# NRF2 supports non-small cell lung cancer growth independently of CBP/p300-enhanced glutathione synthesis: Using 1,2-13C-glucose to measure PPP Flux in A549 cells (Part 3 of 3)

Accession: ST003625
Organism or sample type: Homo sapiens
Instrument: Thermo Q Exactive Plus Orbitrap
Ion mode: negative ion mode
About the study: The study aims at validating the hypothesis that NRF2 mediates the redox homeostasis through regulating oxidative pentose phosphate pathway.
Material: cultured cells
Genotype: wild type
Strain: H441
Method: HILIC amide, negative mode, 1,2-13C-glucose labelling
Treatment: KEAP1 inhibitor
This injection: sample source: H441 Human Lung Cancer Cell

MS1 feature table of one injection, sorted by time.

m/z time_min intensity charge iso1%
239.040 2.10 6.0e5 - -
161.935 2.10 4.5e5 - -
165.981 2.10 3.7e5 - -
152.939 2.10 3.7e6 - -
242.983 2.10 2.6e6 1 7
95.951 2.10 7.5e5 - -
180.992 2.10 6.4e5 - -
95.983 2.10 5.5e5 - -
112.954 2.10 5.2e5 - -
225.796 2.10 4.4e5 - -
144.044 2.10 3.9e5 - -
116.927 2.11 1.7e6 - -
223.798 2.11 7.5e5 - -
173.967 2.11 3.2e5 - -
96.975 2.11 2.0e6 - -
154.936 2.11 1.3e6 - -
79.956 2.11 1.1e6 - -
174.963 2.11 1.0e6 - -
135.970 2.11 8.8e5 - -
204.942 2.11 3.4e5 - -
169.833 2.12 1.4e6 - -
171.831 2.12 7.0e5 - -
213.017 2.12 6.8e5 - -
127.896 2.12 1.3e6 - -
128.009 2.12 1.1e6 - -
238.913 2.12 4.4e5 - -
125.899 2.12 3.4e6 - -
95.979 2.12 3.8e5 - -
446.768 2.12 3.4e5 - -
346.872 2.13 4.0e6 - -
258.055 2.13 3.5e6 - -
348.870 2.13 3.2e6 1 3
96.975 2.13 1.9e6 - -
167.836 2.13 1.3e6 - -
221.800 2.13 5.4e5 - -
294.032 2.14 9.4e5 1 18
224.067 2.14 7.5e5 - -
233.077 2.14 3.2e5 2 29
222.090 2.15 3.2e6 1 10
178.050 2.15 1.5e6 - -
